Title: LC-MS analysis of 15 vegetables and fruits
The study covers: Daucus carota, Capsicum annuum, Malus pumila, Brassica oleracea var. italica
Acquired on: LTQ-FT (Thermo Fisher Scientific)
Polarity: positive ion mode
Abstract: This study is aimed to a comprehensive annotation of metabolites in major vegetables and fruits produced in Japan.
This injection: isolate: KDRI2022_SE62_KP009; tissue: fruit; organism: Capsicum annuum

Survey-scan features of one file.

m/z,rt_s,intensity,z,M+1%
610.566,1227,1.9e4,-,-
671.544,1227,1.1e4,-,-
409.018,1232,1.0e5,1,13
182.081,1232,9.5e4,1,12
324.128,1236,1.3e5,1,14
256.129,1236,6.6e4,-,-
470.143,1236,4.9e4,-,-
454.063,1236,2.0e4,-,-
246.144,1241,5.3e4,-,-
310.058,1241,3.3e4,-,-
619.042,1241,3.2e4,-,-
610.195,1257,1.9e4,-,-
522.376,1266,1.5e4,-,-
959.664,1266,1.2e4,-,-
132.102,1271,1.9e4,-,-
269.160,1275,1.7e4,-,-
544.189,1275,1.1e4,-,-
312.165,1279,2.4e4,-,-
348.069,1279,1.2e4,-,-
398.201,1283,1.8e4,-,-
219.133,1292,5.0e4,-,-
350.191,1292,2.6e4,-,-
259.092,1305,3.4e4,-,-
307.083,1310,1.0e5,2,24
613.157,1310,7.6e4,1,29
409.181,1315,1.5e4,-,-
310.096,1315,1.1e4,-,-
344.090,1332,1.9e4,-,-
436.341,1344,1.2e4,-,-
219.134,1366,6.5e4,1,13
330.059,1370,2.6e4,-,-
260.196,1370,1.4e4,-,-
261.144,1374,3.5e4,-,-
374.154,1382,1.5e4,-,-
338.182,1387,1.3e4,-,-
305.062,1401,1.2e4,-,-
324.128,1409,2.9e4,-,-
455.223,1409,1.4e4,-,-
260.160,1413,3.7e4,-,-
189.123,1413,1.7e4,-,-
959.672,1413,1.3e4,-,-
307.185,1417,1.2e4,-,-
233.149,1421,5.5e4,-,-
247.128,1421,3.3e4,-,-
428.213,1426,3.2e4,-,-
304.149,1426,1.9e4,-,-
560.321,1430,1.1e4,-,-
132.102,1434,7.8e4,-,-
750.204,1434,5.7e4,-,-
173.128,1434,3.7e4,-,-
522.377,1434,3.6e4,1,25
418.315,1434,2.1e4,-,-
380.301,1434,1.7e4,-,-
384.224,1434,1.7e4,-,-
412.183,1434,1.2e4,-,-
749.426,1434,1.2e4,-,-
312.164,1437,4.1e4,-,-
748.641,1437,3.3e4,-,-
263.196,1437,2.1e4,-,-
266.196,1437,1.4e4,-,-
398.201,1440,9.5e4,1,19
283.128,1440,1.6e4,-,-
385.255,1444,3.7e4,-,-
338.252,1444,1.1e4,-,-
288.203,1452,4.8e4,-,-
318.165,1461,8.2e4,-,-
322.187,1461,5.2e4,-,-
388.254,1461,3.8e4,-,-
247.128,1465,1.5e5,-,-
328.124,1465,1.3e5,-,-
241.154,1465,2.3e4,-,-
348.176,1465,2.2e4,-,-
233.149,1470,1.4e5,-,-
276.145,1470,2.8e4,-,-
448.178,1470,1.8e4,-,-
294.180,1473,1.3e4,-,-
303.144,1473,1.3e4,-,-
261.144,1477,9.3e4,-,-
342.140,1481,4.1e4,-,-
613.691,1481,3.0e4,-,-
959.668,1481,2.8e4,-,-
846.066,1481,2.2e4,-,-
593.254,1485,1.2e5,-,-
747.086,1485,4.1e4,-,-
847.070,1485,2.7e4,-,-
839.152,1485,2.5e4,-,-
398.201,1489,9.6e4,-,-
132.102,1489,8.8e4,-,-
614.740,1489,6.0e4,-,-
750.203,1489,5.3e4,-,-
312.164,1489,3.8e4,-,-
522.378,1489,3.5e4,-,-
376.170,1489,2.5e4,-,-
418.314,1489,2.1e4,-,-
675.749,1492,8.2e4,-,-
173.128,1492,6.1e4,-,-
614.282,1492,5.9e4,-,-
612.645,1492,5.7e4,-,-
843.094,1492,5.4e4,-,-
674.481,1492,4.9e4,-,-
